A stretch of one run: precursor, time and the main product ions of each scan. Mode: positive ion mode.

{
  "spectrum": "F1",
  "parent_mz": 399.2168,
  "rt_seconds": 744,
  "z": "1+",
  "mz": [57.0611, 81.0601, 88.0300, 101.0620, 109.1270, 111.1330, 119.0820, 121.1561, 123.0100, 129.1450, 133.0960, 134.9420, 165.1520, 199.1151, 199.8730, 213.0211, 214.0170, 258.7470, 267.1681, 277.0060, 340.1010, 347.3270],
  "i": [3, 2, 5, 4, 2, 3, 100, 4, 2, 3, 4, 3, 2, 5, 2, 5, 4, 3, 3, 2, 3, 3]
}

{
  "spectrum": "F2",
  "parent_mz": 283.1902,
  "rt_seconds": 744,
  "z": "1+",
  "mz": [54.9110, 56.9271, 67.0281, 69.0680, 80.9561, 84.0981, 85.0870, 87.9911, 95.0860, 99.0771, 113.0780, 123.0900, 131.1130, 142.0680, 143.0981, 144.0880, 159.8700, 160.9550, 239.1741, 267.1740, 268.9110, 270.8850],
  "i": [42, 43, 100, 25, 50, 58, 86, 48, 70, 70, 36, 30, 30, 59, 49, 68, 47, 27, 27, 35, 65, 29]
}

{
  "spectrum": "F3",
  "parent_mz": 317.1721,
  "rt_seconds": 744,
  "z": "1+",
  "mz": [81.0700, 83.0930, 85.0381, 102.0590, 103.0921, 109.0430, 121.1071, 123.1580, 133.0450, 175.0410, 177.0611, 189.0810, 202.0050, 205.0531, 215.1371, 216.1880, 217.1981, 243.1500, 257.1790, 270.9280, 289.1840, 299.2031],
  "i": [40, 29, 46, 53, 32, 41, 51, 51, 28, 47, 31, 54, 41, 30, 39, 34, 99, 42, 43, 41, 30, 100]
}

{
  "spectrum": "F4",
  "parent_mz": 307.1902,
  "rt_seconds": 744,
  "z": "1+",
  "mz": [56.9820, 58.9680, 69.0310, 81.0321, 83.0181, 85.0461, 94.9431, 99.0020, 107.0961, 109.0380, 121.0370, 123.1040, 135.0170, 144.9470, 149.0840, 161.2091, 165.0011, 186.9861, 213.0240, 243.2040, 247.1280, 289.2820],
  "i": [30, 67, 16, 15, 17, 12, 13, 20, 15, 12, 100, 24, 24, 13, 21, 17, 13, 11, 33, 13, 21, 28]
}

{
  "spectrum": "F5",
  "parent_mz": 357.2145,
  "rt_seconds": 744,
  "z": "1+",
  "mz": [72.9771, 74.9980, 81.0470, 84.9150, 91.0760, 93.0530, 99.0121, 107.0770, 109.0720, 121.1490, 133.0490, 143.0361, 147.1870, 202.0610, 203.1330, 216.0900, 255.0771, 283.2320, 285.9360, 286.6920, 287.1480, 339.1811],
  "i": [93, 26, 28, 83, 100, 20, 48, 24, 20, 22, 25, 19, 20, 21, 23, 46, 19, 25, 21, 48, 76, 37]
}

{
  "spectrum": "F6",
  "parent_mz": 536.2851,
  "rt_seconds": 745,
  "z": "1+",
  "mz": [72.9090, 119.0230, 123.0400, 149.0720, 149.9830, 166.9830, 167.9550, 223.0611, 239.1630, 240.0531, 281.0540, 282.0331, 283.9680, 298.9570, 300.0700, 344.7370, 346.1050, 359.9400, 416.0091, 490.0980, 504.2120, 519.2390],
  "i": [9, 13, 61, 23, 10, 22, 11, 7, 12, 8, 22, 21, 7, 98, 100, 7, 12, 11, 44, 7, 14, 14]
}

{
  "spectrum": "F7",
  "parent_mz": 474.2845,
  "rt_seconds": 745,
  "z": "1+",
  "mz": [58.9880, 59.9950, 119.0891, 129.1171, 133.1320, 134.9550, 216.0530, 280.9521, 415.1891],
  "i": [4, 57, 100, 3, 7, 17, 3, 3, 5]
}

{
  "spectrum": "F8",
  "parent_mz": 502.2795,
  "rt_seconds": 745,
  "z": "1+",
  "mz": [72.0761, 73.0430, 74.0120, 88.0750, 89.0630, 90.1111, 102.1171, 121.0260, 123.0430, 135.0820, 173.8430, 174.1861, 282.1541, 299.9731, 395.1991, 417.0920, 487.2031],
  "i": [5, 2, 2, 100, 26, 89, 3, 3, 3, 5, 3, 2, 3, 3, 2, 2, 2]
}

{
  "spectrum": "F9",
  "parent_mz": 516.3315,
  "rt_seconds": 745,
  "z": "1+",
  "mz": [61.9860, 85.0440, 85.9960, 87.0350, 88.0911, 103.1401, 104.0950, 106.9091, 119.1100, 120.1340, 121.0850, 126.9510, 133.1240, 135.0270, 136.0220, 221.2071, 225.1710, 228.0720, 240.2071, 417.0560, 434.8441, 472.1990],
  "i": [8, 16, 25, 9, 11, 100, 61, 7, 99, 40, 6, 6, 11, 34, 9, 8, 10, 7, 10, 7, 7, 21]
}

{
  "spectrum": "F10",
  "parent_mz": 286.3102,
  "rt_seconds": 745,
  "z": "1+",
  "mz": [56.9181, 67.0970, 69.0101, 71.0881, 83.0180, 84.0100, 85.0090, 86.0770, 95.0511, 108.9820, 111.0250, 112.0750, 135.0180, 144.9951, 153.0330, 170.9971, 173.1250, 200.9950, 251.2010, 268.2050, 269.1320, 269.9831],
  "i": [8, 7, 11, 4, 5, 5, 6, 6, 4, 3, 3, 5, 21, 4, 3, 3, 4, 100, 4, 16, 3, 3]
}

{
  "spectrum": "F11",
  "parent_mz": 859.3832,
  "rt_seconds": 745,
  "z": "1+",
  "mz": [123.0000, 279.0341, 384.3370, 385.0591, 437.4211, 454.9820, 457.1390, 463.2581, 467.2690, 539.0470, 552.9540, 553.2610, 554.2861, 591.0800, 636.8060, 659.1390, 724.9850, 725.4230, 732.3870, 733.0771, 801.1140, 805.3220],
  "i": [13, 11, 10, 17, 15, 10, 13, 26, 10, 11, 22, 100, 13, 37, 11, 11, 10, 40, 10, 13, 10, 13]
}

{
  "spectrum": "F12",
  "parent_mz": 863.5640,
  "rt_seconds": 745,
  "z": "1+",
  "mz": [80.8700, 82.9930, 172.9070, 179.0811, 310.0970, 341.0600, 383.4241, 437.1320, 438.2430, 439.2090, 451.2090, 453.3061, 473.4801, 506.5570, 510.8260, 573.1551, 659.6510, 667.9390, 672.5660, 721.3000, 787.6240, 833.4840],
  "i": [6, 4, 5, 4, 4, 4, 4, 100, 32, 26, 20, 8, 4, 3, 6, 3, 4, 4, 4, 6, 4, 5]
}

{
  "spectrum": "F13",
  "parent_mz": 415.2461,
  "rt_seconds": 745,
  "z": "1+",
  "mz": [120.0991, 121.0181, 133.0520, 135.0200, 136.0150],
  "i": [100, 27, 2, 3, 2]
}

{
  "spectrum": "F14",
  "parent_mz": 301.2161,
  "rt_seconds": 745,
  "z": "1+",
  "mz": [54.9590, 69.0221, 83.0011, 86.0470, 87.0410, 95.0050, 99.0471, 104.9300, 109.1001, 123.0941, 133.0580, 135.0860, 199.0350, 215.0251, 216.0901, 240.0940, 240.9860, 241.9680, 255.1910, 259.1780, 272.8981, 283.1790],
  "i": [24, 19, 23, 26, 17, 27, 29, 18, 24, 25, 21, 18, 22, 41, 32, 34, 21, 64, 16, 17, 16, 100]
}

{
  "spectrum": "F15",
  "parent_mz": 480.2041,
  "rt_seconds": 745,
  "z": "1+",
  "mz": [102.1211, 123.0700, 149.0071, 151.0960, 223.0821, 227.1320, 241.0380, 243.1700, 284.1410, 294.1100, 298.1990, 299.0620, 300.9611, 303.2250, 315.0961, 328.1000, 337.7350, 346.0650, 372.9420, 406.8611, 434.7770, 462.2531],
  "i": [6, 7, 6, 6, 16, 6, 13, 6, 9, 6, 5, 7, 13, 9, 6, 10, 6, 9, 8, 8, 7, 100]
}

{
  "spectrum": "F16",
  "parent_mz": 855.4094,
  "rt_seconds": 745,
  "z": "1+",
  "mz": [119.0410, 133.0351, 199.1760, 225.2861, 229.2710, 234.8870, 237.1440, 280.8951, 372.4040, 437.2350, 438.2430, 439.1860, 439.7940, 440.2340, 441.2070, 460.1511, 465.0840, 565.2970, 609.5200, 678.3240, 752.7960, 780.4050],
  "i": [50, 25, 5, 10, 5, 5, 13, 4, 5, 68, 59, 100, 7, 71, 25, 5, 6, 5, 4, 7, 5, 6]
}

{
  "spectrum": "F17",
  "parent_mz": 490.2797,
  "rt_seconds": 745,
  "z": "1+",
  "mz": [57.9720, 68.8921, 74.0721, 75.0230, 76.0240, 81.0330, 90.9510, 98.9900, 102.0810, 107.0641, 111.0541, 119.0930, 120.0910, 121.0450, 123.0710, 133.0150, 135.0891, 136.0430, 395.4011, 415.1281, 416.2301, 417.2890],
  "i": [3, 4, 49, 12, 16, 2, 2, 8, 6, 2, 3, 100, 39, 4, 4, 6, 20, 9, 3, 2, 4, 2]
}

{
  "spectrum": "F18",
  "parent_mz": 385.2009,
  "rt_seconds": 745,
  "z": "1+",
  "mz": [56.9291, 70.9461, 72.9720, 83.0691, 91.0281, 100.9960, 119.0990, 149.0020, 166.8990, 175.0300, 221.0740, 223.1160, 225.0550, 226.0531, 227.0210, 231.0831, 239.1440, 241.0130, 275.0450, 297.0450, 301.0780, 331.0851],
  "i": [3, 3, 3, 8, 3, 3, 4, 4, 3, 22, 4, 5, 9, 4, 15, 7, 3, 5, 14, 3, 4, 100]
}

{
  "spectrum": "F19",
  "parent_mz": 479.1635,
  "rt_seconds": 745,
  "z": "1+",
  "mz": [102.0430, 123.0970, 149.1750, 168.1041, 184.1200, 202.0850, 221.9200, 223.0591, 226.0960, 226.8290, 228.0230, 239.9570, 241.0850, 284.1120, 284.8170, 298.0471, 299.9961, 300.9720, 302.1100, 334.8231, 372.1400, 412.2960],
  "i": [39, 56, 21, 32, 24, 100, 25, 22, 40, 28, 23, 25, 31, 45, 28, 37, 24, 26, 37, 46, 60, 23]
}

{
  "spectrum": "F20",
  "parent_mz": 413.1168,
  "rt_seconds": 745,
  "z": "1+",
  "mz": [117.9960, 129.1210, 133.1171, 135.1611, 146.9990, 151.0630],
  "i": [21, 9, 74, 100, 4, 4]
}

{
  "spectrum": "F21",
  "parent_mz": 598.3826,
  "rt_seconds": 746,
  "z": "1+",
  "mz": [101.0800, 102.0420, 119.0891, 123.0461, 133.9810, 183.0840, 184.1051, 229.9690, 246.1930, 284.7690, 419.2271, 437.3930, 438.1831, 439.4391, 464.4080, 468.9871, 486.4051, 527.5010, 545.1780, 558.0121, 580.1111, 585.9720],
  "i": [13, 20, 28, 14, 11, 17, 100, 10, 17, 35, 14, 18, 24, 17, 9, 10, 10, 17, 18, 11, 13, 10]
}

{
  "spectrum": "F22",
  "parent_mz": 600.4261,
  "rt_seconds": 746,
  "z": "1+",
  "mz": [71.0970, 83.0820, 87.0440, 100.9940, 119.0451, 123.1340, 129.0090, 133.1580, 135.0211, 184.1330, 185.0980, 186.1561, 195.1141, 216.9920, 225.0421, 265.0251, 298.1691, 299.1720, 305.2710, 415.1691, 437.0490, 438.1790],
  "i": [4, 4, 3, 3, 54, 6, 5, 7, 12, 4, 4, 100, 2, 4, 2, 3, 4, 3, 3, 5, 4, 7]
}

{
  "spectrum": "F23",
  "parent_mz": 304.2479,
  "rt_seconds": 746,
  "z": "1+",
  "mz": [54.9171, 56.9491, 58.0140, 69.0200, 73.0540, 81.0851, 85.0850, 91.0281, 99.0481, 111.1261, 113.0431, 122.1290, 122.9940, 143.0440, 199.1760, 211.8450, 212.1730, 215.1570, 285.8130, 286.1990, 287.2671],
  "i": [3, 3, 35, 19, 2, 2, 3, 100, 9, 42, 8, 2, 3, 3, 2, 5, 90, 5, 2, 4, 3]
}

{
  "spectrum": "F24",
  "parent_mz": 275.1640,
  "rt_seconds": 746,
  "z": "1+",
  "mz": [83.0090, 85.0310, 95.0220, 104.9120, 109.1000, 121.0021, 123.1420, 133.0951, 147.1370, 149.0901, 159.0850, 163.0770, 173.0720, 175.0230, 187.0210, 189.2400, 197.0791, 199.0860, 200.9270, 205.1821, 219.0960, 257.1780],
  "i": [7, 7, 14, 100, 8, 8, 7, 7, 7, 14, 9, 8, 12, 15, 11, 7, 45, 7, 7, 7, 10, 21]
}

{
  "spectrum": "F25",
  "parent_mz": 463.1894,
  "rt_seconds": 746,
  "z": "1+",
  "mz": [73.0630, 91.1270, 119.1150, 133.0850, 135.9990, 149.0311, 149.9230, 165.1171, 167.0240, 191.0640, 223.0850, 285.0860, 299.0781, 329.1240, 341.0200, 342.0560, 358.9600, 360.0000, 429.9821, 430.5101, 445.3311, 446.0630],
  "i": [20, 10, 4, 7, 5, 16, 6, 5, 9, 4, 4, 5, 8, 18, 7, 19, 37, 100, 35, 4, 4, 8]
}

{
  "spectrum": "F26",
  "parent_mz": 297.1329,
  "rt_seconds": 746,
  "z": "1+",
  "mz": [54.9850, 68.9820, 73.0411, 74.0310, 80.9991, 83.9751, 91.0880, 91.9960, 99.0431, 108.0561, 120.9540, 123.0640, 133.0851, 134.0320, 150.9801, 181.8711, 226.0550, 227.0210, 228.0830, 267.9271, 280.0800, 284.0271],
  "i": [4, 5, 4, 3, 3, 2, 5, 3, 4, 4, 3, 5, 72, 100, 3, 3, 7, 10, 11, 3, 5, 2]
}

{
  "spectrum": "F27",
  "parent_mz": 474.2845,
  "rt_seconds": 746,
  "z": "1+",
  "mz": [60.0120, 60.9630, 68.9850, 73.0000, 84.9760, 119.0831, 120.1110, 123.0831, 133.0270, 134.9960, 135.9590, 172.1130, 416.1980, 457.2590, 458.2550],
  "i": [36, 3, 2, 2, 2, 100, 35, 3, 3, 10, 4, 2, 6, 2, 6]
}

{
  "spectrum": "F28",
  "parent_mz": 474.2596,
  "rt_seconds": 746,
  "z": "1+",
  "mz": [58.9811, 90.8761, 99.0730, 102.1051, 119.0610, 121.0510, 133.0160, 164.8720, 177.1601, 184.1200, 198.9781, 202.1220, 216.1741, 216.9961, 284.7660, 335.1240, 397.3071, 413.1210, 427.1461, 429.2301, 437.1590, 455.1700],
  "i": [100, 3, 4, 7, 37, 3, 11, 3, 3, 3, 3, 4, 3, 4, 7, 4, 3, 4, 3, 4, 3, 9]
}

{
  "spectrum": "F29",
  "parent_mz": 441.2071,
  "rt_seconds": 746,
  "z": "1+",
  "mz": [72.9240, 91.0410, 119.0790, 120.0530, 133.0770, 149.0210, 167.0000, 221.0550, 239.0851, 284.8690, 299.0010, 425.2530],
  "i": [3, 4, 100, 3, 4, 8, 8, 17, 31, 3, 8, 3]
}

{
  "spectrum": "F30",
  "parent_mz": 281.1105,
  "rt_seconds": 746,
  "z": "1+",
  "mz": [55.0141, 57.0300, 60.9870, 69.0500, 71.0600, 73.0191, 81.0571, 83.0950, 85.0780, 87.0141, 91.0891, 99.0350, 107.1111, 109.1280, 111.0191, 119.1190, 129.0421, 133.0190, 135.0970, 147.0230],
  "i": [7, 22, 16, 40, 3, 4, 7, 17, 17, 2, 11, 4, 64, 2, 12, 9, 8, 4, 100, 4]
}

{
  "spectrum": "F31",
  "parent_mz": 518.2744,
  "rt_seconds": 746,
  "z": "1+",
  "mz": [86.1000, 87.1230, 87.9930, 103.1341, 104.0060, 119.1241, 120.1291, 123.1310, 135.1620, 164.8841, 166.7940, 222.1100, 224.8671, 225.8751, 239.0170, 303.1480, 318.2460, 417.1350, 442.2100, 470.1311, 471.9170, 472.2300],
  "i": [28, 9, 8, 89, 60, 100, 24, 10, 23, 9, 7, 9, 20, 7, 10, 7, 9, 8, 8, 8, 9, 8]
}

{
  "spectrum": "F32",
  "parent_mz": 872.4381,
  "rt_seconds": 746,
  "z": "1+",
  "mz": [118.9651, 120.1160, 134.9961, 171.1081, 179.1631, 184.1041, 193.1520, 216.2221, 240.2060, 267.3021, 276.9841, 369.2310, 415.2750, 454.4160, 483.2791, 568.6271, 652.5340, 680.4530, 683.9170, 737.1150, 814.4451, 850.8420],
  "i": [100, 25, 39, 25, 19, 22, 14, 19, 17, 23, 17, 30, 28, 31, 21, 23, 20, 27, 44, 16, 19, 18]
}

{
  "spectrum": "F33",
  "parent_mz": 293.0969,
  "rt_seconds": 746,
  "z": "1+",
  "mz": [56.9060, 68.9690, 71.0640, 81.0830, 101.1000, 102.1030, 109.1500, 111.0680, 121.0790, 122.9950, 145.0941, 149.0740, 193.0681, 196.9590, 202.0090, 205.1890, 209.0921, 219.1460, 233.1211, 237.0941, 246.9950, 275.0710],
  "i": [13, 8, 9, 15, 78, 7, 10, 7, 9, 100, 8, 10, 9, 10, 12, 8, 9, 21, 10, 15, 8, 15]
}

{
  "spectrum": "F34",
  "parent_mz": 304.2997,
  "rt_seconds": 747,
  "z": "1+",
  "mz": [56.9511, 58.0131, 59.0090, 69.0400, 81.0750, 91.0271, 92.0250, 93.0490, 95.1280, 97.1110, 107.0641, 109.0680, 123.1001, 135.1040, 150.9630, 164.0760, 199.1230, 212.2690, 213.1931, 245.2240, 258.9980, 287.1260],
  "i": [20, 49, 16, 33, 21, 96, 39, 17, 36, 16, 18, 38, 26, 40, 18, 72, 17, 29, 100, 25, 18, 50]
}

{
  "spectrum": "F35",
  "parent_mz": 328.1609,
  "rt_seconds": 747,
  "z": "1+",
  "mz": [56.9801, 69.0970, 70.9570, 73.0340, 81.0510, 82.9830, 85.0351, 91.0970, 99.0240, 139.0441, 145.0560, 154.0720, 164.1321, 184.0640, 202.2010, 216.1331, 221.0490, 225.0020, 233.9881, 239.1760, 251.9850, 293.1890],
  "i": [11, 5, 5, 6, 6, 5, 9, 5, 17, 6, 7, 6, 6, 6, 7, 6, 71, 33, 9, 100, 5, 7]
}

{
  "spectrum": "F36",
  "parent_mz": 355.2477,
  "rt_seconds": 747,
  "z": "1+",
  "mz": [56.9291, 68.9920, 72.9960, 75.0011, 81.0110, 85.0201, 91.0010, 95.0660, 103.0380, 107.1271, 123.1420, 135.0290, 162.9980, 191.1000, 235.0861, 267.0680, 268.9910, 277.1840, 285.0740, 309.0531, 319.2330, 337.3520],
  "i": [5, 3, 63, 3, 4, 4, 68, 5, 3, 3, 4, 3, 3, 3, 3, 4, 20, 3, 100, 3, 3, 6]
}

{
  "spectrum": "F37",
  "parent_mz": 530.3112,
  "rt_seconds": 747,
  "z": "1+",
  "mz": [70.1011, 72.0691, 74.0740, 87.8960, 97.9960, 114.0031, 115.1001, 116.0861, 119.0831, 120.1371, 123.0600, 132.9501, 135.1081, 177.1201, 243.0761, 327.3130, 369.1100, 432.2941, 512.3350, 514.3520],
  "i": [3, 3, 3, 5, 2, 10, 6, 100, 33, 4, 2, 4, 7, 3, 2, 3, 3, 2, 3, 3]
}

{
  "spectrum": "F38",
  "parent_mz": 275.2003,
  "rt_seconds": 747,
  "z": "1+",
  "mz": [57.0010, 83.0411, 85.0100, 97.0660, 104.9980, 106.9600, 109.1070, 121.0680, 123.1230, 141.1691, 159.1660, 174.9440, 187.0871, 190.9751, 197.0270, 199.0521, 201.0560, 215.0591, 218.9791, 229.2411, 233.1110, 257.1570],
  "i": [7, 6, 7, 7, 100, 8, 10, 8, 9, 6, 6, 14, 6, 7, 47, 6, 8, 7, 6, 8, 10, 25]
}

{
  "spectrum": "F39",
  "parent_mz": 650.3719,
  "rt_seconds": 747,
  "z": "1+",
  "mz": [67.0070, 68.9930, 104.0111, 113.0510, 123.0300, 125.0370, 133.1101, 137.0971, 189.1770, 235.9250, 236.2820, 295.0240, 330.2570, 346.1741, 367.2251, 382.1140, 410.3201, 437.1641, 437.5301, 599.8050, 620.3280, 632.7061],
  "i": [11, 13, 27, 11, 19, 9, 23, 14, 12, 64, 100, 15, 11, 14, 13, 11, 10, 31, 17, 9, 12, 21]
}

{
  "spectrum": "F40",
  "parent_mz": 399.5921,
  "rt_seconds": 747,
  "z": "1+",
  "mz": [54.9221, 57.0140, 71.0190, 83.0281, 85.1020, 98.9661, 101.0690, 102.0270, 110.9780, 119.0790, 119.9951, 123.0801, 129.0961, 142.9790, 145.0591, 184.0040, 199.1920, 202.1890, 246.2070, 284.9050, 285.2551, 299.1880],
  "i": [14, 24, 15, 12, 20, 7, 16, 8, 19, 100, 9, 11, 29, 9, 6, 8, 20, 12, 7, 8, 6, 8]
}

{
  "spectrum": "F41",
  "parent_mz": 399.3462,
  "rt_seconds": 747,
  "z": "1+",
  "mz": [57.0720, 71.0320, 83.0510, 85.0120, 88.0360, 101.0770, 111.0170, 119.0161, 120.0331, 128.9610, 133.1180, 135.9720, 137.0611, 199.1180, 200.0270, 213.1780, 214.0830, 221.1561, 267.1461, 277.2291, 329.1790, 347.1851],
  "i": [9, 4, 3, 4, 11, 4, 5, 100, 57, 5, 3, 4, 4, 7, 7, 4, 4, 4, 3, 3, 5, 4]
}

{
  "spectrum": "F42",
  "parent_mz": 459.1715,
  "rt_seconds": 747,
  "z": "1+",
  "mz": [72.9741, 119.0971, 119.9911, 123.0331, 129.0500, 133.0400, 135.0580, 136.0640, 148.9440, 167.0170, 217.1590, 221.0060, 223.0491, 225.0340, 226.1980, 227.0031, 239.0090, 240.8250, 282.0240, 284.8841, 300.9781, 416.2780],
  "i": [3, 100, 49, 3, 3, 5, 14, 12, 4, 4, 3, 4, 6, 5, 3, 6, 4, 4, 3, 4, 8, 7]
}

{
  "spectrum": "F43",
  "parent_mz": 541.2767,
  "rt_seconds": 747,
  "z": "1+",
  "mz": [104.0451, 105.1320, 119.1321, 123.1240, 126.0321, 127.0490, 155.1360, 184.0701, 185.0720, 201.9871, 207.0630, 215.1710, 216.0560, 229.0110, 243.1160, 260.9301, 326.0680, 335.1111, 407.3430, 485.2780, 513.2580, 523.3240],
  "i": [14, 4, 5, 11, 4, 100, 6, 31, 10, 6, 6, 5, 10, 4, 4, 4, 4, 4, 13, 4, 7, 9]
}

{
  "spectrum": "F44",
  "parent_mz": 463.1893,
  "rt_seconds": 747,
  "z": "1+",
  "mz": [72.9550, 91.0461, 119.0810, 148.9770, 167.0531, 223.0480, 224.9950, 227.1420, 340.9641, 343.0660, 358.9650, 429.1161, 445.1750],
  "i": [16, 9, 10, 12, 8, 3, 6, 3, 19, 4, 100, 34, 4]
}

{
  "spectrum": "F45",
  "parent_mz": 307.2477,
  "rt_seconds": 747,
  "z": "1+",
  "mz": [57.0070, 59.0060, 71.0380, 80.9790, 94.9940, 98.8931, 105.0990, 109.1130, 121.0530, 125.0581, 134.0490, 134.9620, 149.0161, 164.9640, 175.0410, 191.1631, 213.0200, 247.1231, 250.9340, 261.2860, 271.2540, 289.1320],
  "i": [32, 95, 18, 22, 18, 14, 16, 34, 100, 16, 15, 23, 16, 22, 15, 16, 46, 16, 18, 32, 32, 39]
}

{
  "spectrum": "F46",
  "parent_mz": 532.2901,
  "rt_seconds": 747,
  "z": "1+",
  "mz": [74.0111, 84.1030, 100.0361, 101.0970, 111.0500, 116.0190, 117.0950, 118.1040, 119.0210, 120.9221, 123.1670, 129.0301, 133.0440, 135.1480, 202.0441, 215.9931, 285.3030, 404.7140, 415.1351, 514.2400, 515.1190, 532.2850],
  "i": [3, 2, 5, 2, 2, 5, 7, 46, 100, 2, 6, 3, 4, 7, 3, 2, 5, 2, 2, 4, 4, 15]
}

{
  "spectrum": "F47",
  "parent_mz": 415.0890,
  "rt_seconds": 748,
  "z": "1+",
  "mz": [71.0400, 129.1210, 133.0961, 135.1010, 147.0600, 151.0381],
  "i": [3, 10, 66, 100, 5, 5]
}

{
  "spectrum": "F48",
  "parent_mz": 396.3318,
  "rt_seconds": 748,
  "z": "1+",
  "mz": [56.9180, 69.0180, 71.0061, 80.9500, 85.1010, 89.0290, 97.0910, 101.0291, 121.0640, 123.0570, 133.1160, 138.0681, 142.0210, 165.1240, 226.1871, 238.9690, 302.1260, 336.0140, 337.7370, 350.0251, 361.1681, 379.1680],
  "i": [65, 39, 55, 34, 54, 100, 40, 95, 63, 52, 76, 76, 49, 56, 49, 59, 48, 44, 56, 36, 44, 36]
}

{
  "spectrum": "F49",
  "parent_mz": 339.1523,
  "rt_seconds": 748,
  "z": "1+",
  "mz": [56.9680, 69.0040, 81.0870, 85.0161, 105.0301, 111.0840, 123.1310, 133.0130, 135.0760, 138.0160, 149.0110, 165.1340, 178.0051, 180.0271, 189.0690, 203.0671, 205.0020, 217.1751, 221.0630, 265.0720, 293.3470, 321.1901],
  "i": [25, 11, 12, 14, 10, 16, 15, 71, 10, 17, 10, 12, 11, 12, 10, 14, 40, 10, 40, 17, 12, 100]
}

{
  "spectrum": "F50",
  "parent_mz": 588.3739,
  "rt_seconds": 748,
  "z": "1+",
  "mz": [89.0451, 107.0100, 109.0720, 121.0851, 132.9660, 167.9260, 170.8470, 172.9961, 174.0630, 189.8730, 216.1180, 227.0461, 318.6991, 381.3490, 383.0750, 396.2020, 399.2390, 400.2001, 414.3651, 466.3340, 553.3300, 570.3490],
  "i": [8, 7, 18, 5, 8, 8, 10, 22, 61, 6, 6, 29, 7, 17, 31, 8, 100, 6, 7, 8, 47, 7]
}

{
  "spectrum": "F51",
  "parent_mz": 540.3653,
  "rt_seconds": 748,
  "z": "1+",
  "mz": [104.0270, 119.1071, 123.0780, 154.9730, 156.9361, 173.0641, 184.1030, 206.9610, 216.1270, 216.9520, 261.1350, 283.0020, 303.0441, 305.2371, 317.2390, 327.0331, 339.1800, 361.2480, 415.9371, 416.3510, 418.9911, 522.5010],
  "i": [62, 5, 9, 18, 6, 9, 100, 20, 11, 5, 29, 6, 6, 7, 5, 6, 6, 27, 7, 8, 7, 9]
}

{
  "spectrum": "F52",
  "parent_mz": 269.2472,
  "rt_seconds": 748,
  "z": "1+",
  "mz": [56.9520, 57.9360, 66.8870, 69.0031, 81.0691, 82.0201, 88.9481, 91.0920, 93.0251, 95.0421, 99.0560, 109.0600, 118.9560, 134.9700, 136.0340, 137.0140, 138.1040, 153.1291, 158.1151, 210.1481, 234.0441, 252.1960],
  "i": [18, 8, 11, 14, 6, 8, 8, 11, 7, 12, 100, 7, 20, 8, 8, 6, 7, 6, 19, 7, 6, 11]
}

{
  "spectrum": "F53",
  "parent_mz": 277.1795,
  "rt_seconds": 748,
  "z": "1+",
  "mz": [56.9221, 59.0310, 68.9391, 71.0630, 81.0370, 83.0831, 85.0490, 87.0180, 98.9990, 107.1021, 109.0840, 111.0251, 128.9341, 133.0960, 135.0831, 148.9830, 151.0590],
  "i": [16, 3, 10, 2, 4, 4, 2, 4, 2, 3, 3, 4, 5, 10, 2, 100, 2]
}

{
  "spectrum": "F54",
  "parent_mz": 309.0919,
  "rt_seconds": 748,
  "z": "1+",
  "mz": [56.9400, 58.9011, 69.0681, 82.9990, 84.9701, 95.0831, 107.0610, 109.0520, 111.0181, 117.0970, 121.1390, 122.9950, 126.9550, 133.0610, 135.1050, 151.0810, 163.0620, 164.9511, 207.1340, 213.0510, 249.0820, 291.1140],
  "i": [22, 100, 8, 12, 12, 8, 12, 10, 11, 8, 6, 83, 8, 14, 15, 5, 10, 5, 11, 10, 5, 10]
}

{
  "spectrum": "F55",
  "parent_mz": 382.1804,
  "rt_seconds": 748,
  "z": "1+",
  "mz": [56.9540, 59.0280, 83.0050, 85.0421, 86.9701, 101.1171, 124.1640, 136.0461, 137.0120, 138.0791, 164.1510, 172.9871, 218.2040, 234.1980, 240.9810, 285.0870, 286.0721, 318.2960, 346.3730, 350.2621, 364.3751, 365.0330],
  "i": [9, 53, 10, 15, 10, 21, 32, 8, 7, 100, 18, 8, 8, 8, 22, 11, 15, 7, 8, 9, 9, 10]
}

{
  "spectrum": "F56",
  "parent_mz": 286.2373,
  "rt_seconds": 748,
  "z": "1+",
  "mz": [54.9130, 57.0531, 66.9681, 69.0661, 83.0840, 84.1130, 85.0490, 86.0381, 97.0621, 111.0201, 112.0380, 121.0710, 123.0270, 124.0260, 135.1010, 142.9860, 145.0130, 160.8120, 170.9560, 201.0390, 226.1140, 251.1850],
  "i": [5, 14, 5, 10, 12, 6, 13, 9, 4, 4, 5, 4, 7, 5, 16, 5, 5, 4, 5, 100, 4, 5]
}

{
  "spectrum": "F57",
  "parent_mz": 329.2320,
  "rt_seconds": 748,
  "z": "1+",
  "mz": [69.0530, 85.0901, 95.1130, 96.9541, 98.9460, 121.0100, 122.9890, 137.0231, 138.9980, 163.0410, 165.0850, 174.9801, 187.0660, 209.0400, 213.1121, 222.0500, 226.0540, 238.8011, 239.2500, 240.0121, 255.1830, 311.3300],
  "i": [4, 6, 5, 4, 100, 5, 4, 4, 4, 7, 4, 14, 7, 6, 4, 11, 4, 7, 4, 14, 4, 6]
}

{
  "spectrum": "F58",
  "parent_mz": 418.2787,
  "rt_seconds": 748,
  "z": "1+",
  "mz": [119.1200, 120.0471, 121.0540, 122.1160, 135.0810],
  "i": [100, 87, 25, 4, 3]
}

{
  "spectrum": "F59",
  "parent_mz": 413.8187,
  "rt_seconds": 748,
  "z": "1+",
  "mz": [80.9420, 102.0440, 119.1021, 123.0570, 133.0020, 134.0300, 135.0480, 158.8771, 184.0741, 201.8781, 216.1530, 245.2150, 279.1870, 309.8321, 313.2341, 343.9190, 363.6941, 386.2961, 391.2700],
  "i": [4, 2, 100, 7, 4, 6, 4, 4, 8, 4, 3, 3, 3, 3, 4, 3, 4, 3, 2]
}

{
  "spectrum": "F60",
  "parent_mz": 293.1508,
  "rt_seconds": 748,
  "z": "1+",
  "mz": [56.9141, 80.9921, 95.0201, 101.1131, 102.1200, 109.1310, 119.1611, 121.0230, 123.0470, 145.1900, 149.0600, 151.0701, 165.1660, 191.1421, 197.2520, 202.0280, 209.2100, 219.1670, 233.1270, 235.1211, 237.1620, 275.2511],
  "i": [17, 10, 16, 79, 18, 10, 9, 11, 100, 9, 18, 10, 9, 10, 12, 18, 10, 14, 8, 9, 14, 20]
}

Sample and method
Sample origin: Homo sapiens
Instrument: Orbitrap Eclipse
Method: MS/MS in quadrupole linear ion trap
Material: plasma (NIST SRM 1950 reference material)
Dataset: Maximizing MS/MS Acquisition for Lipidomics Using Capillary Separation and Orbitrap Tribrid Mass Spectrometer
